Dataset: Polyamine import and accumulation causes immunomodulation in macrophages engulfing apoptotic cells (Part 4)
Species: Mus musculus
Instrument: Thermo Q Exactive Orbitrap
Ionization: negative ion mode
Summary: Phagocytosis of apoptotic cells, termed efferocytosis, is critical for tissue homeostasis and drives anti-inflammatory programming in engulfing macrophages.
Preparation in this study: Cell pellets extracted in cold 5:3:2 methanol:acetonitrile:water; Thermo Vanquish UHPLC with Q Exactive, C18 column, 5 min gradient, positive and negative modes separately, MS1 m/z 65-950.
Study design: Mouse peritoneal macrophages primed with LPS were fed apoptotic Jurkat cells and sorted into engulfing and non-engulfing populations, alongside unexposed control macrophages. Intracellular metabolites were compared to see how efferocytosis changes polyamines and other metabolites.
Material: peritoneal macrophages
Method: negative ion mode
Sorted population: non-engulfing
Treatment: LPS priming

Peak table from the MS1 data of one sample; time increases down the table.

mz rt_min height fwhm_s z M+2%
96.044 1.88 1.3e4 3 - -
108.020 1.88 1.8e5 3 - -
233.066 1.88 1.7e5 2 1 -
247.082 1.88 1.6e5 2 - -
623.344 1.88 1.0e5 1 - -
125.899 1.88 9.1e4 2 - -
123.007 1.88 9.0e4 3 - -
279.163 1.88 8.6e4 2 - -
236.105 1.88 7.6e4 2 - -
355.139 1.88 6.4e4 1 - -
77.792 1.88 5.9e4 2 - -
111.007 1.88 5.4e4 5 - -
113.023 1.88 5.4e4 15 - -
187.060 1.88 5.2e4 3 - -
213.149 1.88 4.9e4 3 - -
132.866 1.88 4.8e4 6 - -
369.155 1.88 4.4e4 1 - -
160.934 1.88 4.3e4 8 - -
139.002 1.88 3.9e4 2 - -
185.045 1.88 3.7e4 2 - -
447.143 1.88 3.7e4 3 - -
369.127 1.88 3.5e4 1 - -
197.026 1.88 2.9e4 4 - -
127.896 1.88 2.8e4 4 - -
155.070 1.88 2.5e4 5 - -
211.133 1.88 2.4e4 2 - -
97.028 1.88 2.1e4 3 - -
178.993 1.88 2.0e4 17 - -
84.950 1.88 1.9e4 14 - -
129.018 1.88 1.7e4 4 - -
143.034 1.88 1.7e4 2 - -
103.002 1.88 1.3e4 3 - -
237.098 1.89 1.0e5 9 - -
93.033 1.89 4.5e4 3 - -
138.018 1.89 1.0e5 3 - -
337.184 1.90 1.7e5 3 1 -
125.899 1.90 4.7e4 5 - -
637.360 1.90 4.7e4 1 - -
482.254 1.90 2.4e4 6 - -
69.016 1.90 1.3e4 9 - -
169.833 1.91 9.4e4 3 - -
167.836 1.91 9.1e4 3 - -
397.226 1.91 7.5e4 2 - -
118.925 1.91 7.4e4 3 - -
651.375 1.91 7.0e4 1 - -
132.899 1.91 5.2e4 4 - -
171.830 1.91 4.6e4 3 - -
81.296 1.91 4.4e4 2 - -
425.109 1.91 4.1e4 2 - -
158.870 1.91 4.0e4 4 - -
160.867 1.91 3.1e4 4 - -
184.013 1.91 1.7e4 4 - -
137.939 1.91 1.6e4 4 - -
383.141 1.91 1.5e4 1 - -
216.853 1.91 1.3e4 2 - -
441.252 1.91 3.2e4 2 - -
421.226 1.91 2.5e4 2 - -
461.159 1.91 2.3e4 3 - -
150.000 1.91 2.2e4 2 - -
303.200 1.92 1.5e5 2 1 -
153.867 1.92 2.4e4 3 - -
295.085 1.92 1.8e4 7 - -
407.187 1.92 1.5e5 3 1 -
665.391 1.92 4.7e4 1 - -
135.944 1.92 3.6e4 6 - -
238.087 1.92 1.5e4 2 - -
123.038 1.92 1.4e4 3 - -
391.288 1.92 1.4e4 10 - -
192.077 1.92 1.4e4 10 - -
155.864 1.92 1.3e4 2 - -
185.154 1.92 1.1e4 8 - -
135.893 1.93 1.2e5 3 - -
307.194 1.93 8.4e4 2 - -
679.407 1.93 5.9e4 1 - -
290.197 1.93 4.0e4 2 - -
421.202 1.93 4.0e4 2 - -
599.320 1.93 3.6e4 2 - -
84.800 1.93 3.5e4 2 - -
137.890 1.93 3.1e4 4 - -
443.195 1.93 2.9e4 10 - -
383.036 1.93 2.9e4 9 - -
155.106 1.93 2.4e4 4 - -
99.924 1.93 2.2e4 52 - -
389.274 1.93 2.1e4 13 - -
383.174 1.93 1.9e4 7 - -
152.082 1.93 1.3e4 8 - -
146.907 1.93 1.2e4 3 - -
337.205 1.94 1.3e5 2 1 -
367.230 1.94 4.3e4 3 - -
453.286 1.94 2.9e4 1 - -
276.181 1.94 2.8e4 1 - -
371.138 1.94 2.5e4 8 - -
760.512 1.94 1.7e4 7 - -
194.973 1.94 1.6e4 7 - -
135.970 1.94 1.6e4 6 - -
131.989 1.94 1.6e4 9 - -
120.037 1.94 1.3e4 5 - -
353.215 1.94 1.1e5 3 1 -
407.280 1.94 7.8e4 2 1 -
159.101 1.94 3.9e4 3 - -
